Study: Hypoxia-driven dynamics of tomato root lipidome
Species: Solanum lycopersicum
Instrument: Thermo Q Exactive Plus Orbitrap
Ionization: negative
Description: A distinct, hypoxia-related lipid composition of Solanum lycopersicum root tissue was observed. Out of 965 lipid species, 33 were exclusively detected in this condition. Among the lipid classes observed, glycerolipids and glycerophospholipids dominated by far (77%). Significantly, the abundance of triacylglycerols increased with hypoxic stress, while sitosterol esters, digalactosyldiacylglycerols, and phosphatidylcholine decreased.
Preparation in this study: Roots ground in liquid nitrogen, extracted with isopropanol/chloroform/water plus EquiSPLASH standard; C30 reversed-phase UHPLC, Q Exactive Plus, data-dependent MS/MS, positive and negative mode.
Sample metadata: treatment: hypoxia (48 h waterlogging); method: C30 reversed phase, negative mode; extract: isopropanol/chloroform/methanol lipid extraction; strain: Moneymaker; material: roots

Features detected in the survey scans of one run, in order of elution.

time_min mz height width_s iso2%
1.99 132.9150 5.5e4 102 -
2.02 148.9177 3.1e5 391 -
2.02 144.9795 1.2e5 30 -
2.02 312.9709 1.1e5 25 -
2.07 101.9399 2.5e5 64 -
2.07 417.8757 1.8e5 70 -
2.07 112.9976 7.8e4 16 -
2.07 195.9235 6.4e4 95 -
2.10 115.9608 1.1e5 8 -
2.10 538.3150 7.9e4 19 -
2.12 504.2733 6.4e4 40 -
2.12 202.8567 5.1e4 65 -
2.15 346.1448 1.5e5 25 -
2.18 115.9247 1.4e5 59 -
2.18 150.9152 6.1e4 151 -
2.20 389.2703 6.1e4 40 -
2.20 158.9811 5.9e4 11 -
2.20 469.2809 5.6e4 30 -
2.23 362.0681 1.6e5 24 -
2.23 112.9802 9.5e4 18 -
2.23 150.9899 7.3e4 141 -
2.23 153.8675 6.4e4 13 -
2.23 295.8668 6.1e4 25 -
2.23 426.2651 5.4e4 29 -
2.25 305.2156 2.2e5 25 -
2.25 179.8914 2.0e5 33 -
2.25 163.8963 1.9e5 35 -
2.25 434.1844 9.8e4 29 -
2.25 277.8747 8.2e4 25 -
2.25 497.1791 8.1e4 30 -
2.25 112.9462 7.9e4 33 -
2.25 319.8170 7.7e4 14 -
2.25 321.8140 6.9e4 19 -
2.25 205.8391 6.8e4 11 -
2.25 351.1845 6.4e4 14 -
2.25 135.9012 5.8e4 25 -
2.25 441.2527 5.4e4 22 -
2.25 159.0405 5.1e4 13 -
2.25 234.8195 5.1e4 40 -
2.25 134.8956 5.0e4 76 -
2.28 102.9321 8.4e4 184 -
2.28 188.1001 7.5e4 22 -
2.31 526.3149 2.8e5 30 -
2.31 197.8072 1.5e5 13 -
2.31 144.9282 1.1e5 14 -
2.31 193.9306 1.1e5 44 -
2.31 199.8043 7.7e4 16 -
2.31 450.2626 7.4e4 29 -
2.31 165.8934 6.1e4 30 -
2.31 172.8293 5.6e4 17 -
2.31 322.7976 5.6e4 27 -
2.31 529.3022 5.0e4 25 -
2.34 195.8101 1.2e5 21 -
2.34 170.8323 1.1e5 14 -
2.34 116.9236 9.4e4 24 -
2.34 463.9982 7.5e4 14 -
2.34 116.9687 7.5e4 70 -
2.34 462.0013 6.4e4 13 -
2.34 168.8352 6.0e4 38 -
2.34 472.0300 5.6e4 21 -
2.34 181.8885 5.2e4 43 -
2.36 433.1807 2.8e5 30 -
2.36 112.9801 9.3e4 22 -
2.39 195.9303 7.1e4 102 -
2.41 250.1447 3.9e5 24 -
2.41 438.2625 2.9e5 24 -
2.41 332.8264 1.0e5 62 -
2.44 257.9084 2.3e5 68 -
2.47 293.8697 1.3e5 46 -
2.49 144.9279 1.2e5 37 -
2.49 144.8667 1.0e5 13 -
2.49 112.9882 8.9e4 21 -
2.49 388.2705 6.8e4 25 -
2.52 571.2888 2.9e5 21 -
2.55 144.9791 1.1e5 92 -
2.55 405.1860 7.9e4 24 -
2.55 191.9187 6.4e4 70 -
2.55 132.9274 6.3e4 43 -
2.57 401.0849 7.9e4 21 -
2.57 578.3462 6.6e4 27 -
2.57 132.9710 5.2e4 56 -
2.60 383.1865 4.5e5 32 -
2.60 446.0827 2.0e5 19 -
2.60 115.9151 1.5e5 41 -
2.60 430.0876 1.5e5 21 -
2.60 244.8485 1.0e5 65 -
2.60 116.9226 5.6e4 22 -
2.60 491.7838 5.1e4 35 -
2.63 115.8786 1.9e5 43 -
2.63 269.2122 1.1e5 27 -
2.65 303.1999 1.0e5 35 -
2.65 116.8860 7.8e4 57 -
2.65 158.9803 7.3e4 29 -
2.68 197.8072 5.5e4 32 -
2.68 195.8101 5.0e4 10 -
2.71 112.9800 1.1e5 21 -
2.71 159.0404 8.3e4 27 -
2.71 319.2311 8.0e4 27 -
2.73 299.0955 2.0e5 21 -
2.73 148.9378 1.4e5 38 -
2.73 158.9678 9.4e4 25 -
2.76 344.0932 2.3e5 22 -
2.76 301.1597 1.9e5 19 -
2.76 115.9158 1.4e5 17 -
2.76 158.9812 1.0e5 22 -
2.76 116.9230 8.9e4 33 -
2.76 406.2023 6.1e4 21 -
2.76 548.2993 6.0e4 29 -
2.76 107.9249 5.6e4 70 -
2.76 152.9774 5.2e4 13 -
2.81 483.2727 1.9e5 33 -
2.81 505.3015 6.2e4 14 -
2.81 158.9107 5.5e4 16 -
2.84 337.2055 1.1e5 22 -
2.86 144.9282 1.1e5 32 -
2.86 116.9318 7.6e4 14 -
2.86 143.9357 5.7e4 27 -
2.89 418.8762 6.8e4 67 -
2.92 480.2729 9.8e4 16 -
2.94 100.9244 4.1e5 6 -
2.97 433.2358 6.0e4 62 -
2.97 203.8829 5.4e4 29 -
3.00 585.3045 9.8e4 24 -
3.00 112.9976 8.5e4 17 -
3.00 390.2862 5.3e4 24 -
3.02 144.9169 1.1e5 40 -
3.02 241.9133 8.1e4 27 -
3.02 666.0597 6.4e4 16 -
3.02 204.8819 5.7e4 29 -
3.05 171.9308 5.0e4 11 -
3.08 699.3807 1.0e5 13 -
3.08 213.9180 9.7e4 70 -
3.08 129.9351 8.9e4 18 -
3.08 174.9253 8.7e4 27 -
3.08 314.8606 8.0e4 57 -
3.08 287.9035 7.7e4 73 -
3.08 147.9260 5.3e4 30 -
3.10 480.3076 7.5e4 13 -
3.10 158.9678 5.0e4 13 -
3.13 112.9892 1.1e5 11 -
3.16 566.3461 2.1e5 30 -
3.16 513.3320 1.4e5 13 -
3.16 115.9153 1.3e5 18 -
3.16 193.9305 9.4e4 25 -
3.16 181.0861 6.0e4 43 -
3.18 148.9379 1.4e5 108 -
3.18 478.2938 1.3e5 29 -
3.18 112.9800 1.1e5 25 -
3.18 449.1283 1.0e5 18 -
3.18 183.8969 9.0e4 32 -
3.18 257.2121 8.8e4 30 -
3.18 597.1885 7.6e4 19 -
3.18 299.2590 5.5e4 19 -
3.21 261.9140 2.2e5 21 -
3.21 158.9674 1.2e5 16 -
3.21 158.9106 8.7e4 13 -
3.21 248.9602 7.3e4 21 -
3.21 285.2435 5.0e4 19 -
3.24 682.3330 9.9e4 16 -
3.24 381.2313 8.7e4 11 -
3.24 127.0387 8.7e4 29 -
3.24 340.2362 7.5e4 19 -
3.24 307.9042 7.2e4 21 -
3.24 629.1264 6.3e4 21 -
3.24 587.0301 5.0e4 13 -
3.26 159.0384 1.0e5 25 -
3.26 112.9883 1.0e5 41 -
3.26 643.1785 8.4e4 21 -
3.26 158.9799 7.9e4 24 -
3.26 158.9832 5.5e4 22 -
3.29 160.9782 2.3e5 24 -
3.29 336.8556 5.6e4 17 -
3.32 513.3677 5.6e4 13 -
3.32 239.0594 5.1e4 35 -
3.34 235.9258 4.2e5 254 -
3.34 101.9399 3.6e5 104 -
3.34 442.1301 3.3e5 11 -
3.34 428.1294 2.8e5 17 -
3.34 558.1015 2.8e5 18 -
3.34 572.3838 2.1e5 27 -
3.34 698.3281 2.1e5 10 -
3.34 447.1325 2.1e5 19 -
3.34 421.2173 2.1e5 18 -
3.34 146.9377 1.9e5 21 -
3.34 179.8915 1.6e5 8 -
3.34 489.2774 1.6e5 14 -
3.34 115.9149 1.5e5 11 -
3.34 249.9780 1.5e5 17 -
3.34 683.3352 7.9e4 8 -
3.34 434.0958 7.8e4 11 -
3.34 176.9122 7.6e4 8 -
3.34 159.9816 6.9e4 27 -
3.34 418.1009 6.7e4 19 -
3.34 285.2073 5.8e4 19 -
3.34 542.1066 5.4e4 18 -
3.34 265.1478 5.0e4 13 -
3.34 187.9410 5.0e4 19 -
3.37 345.2071 3.9e5 19 -
3.37 339.2329 2.7e5 21 -
3.37 295.2278 2.5e5 27 -
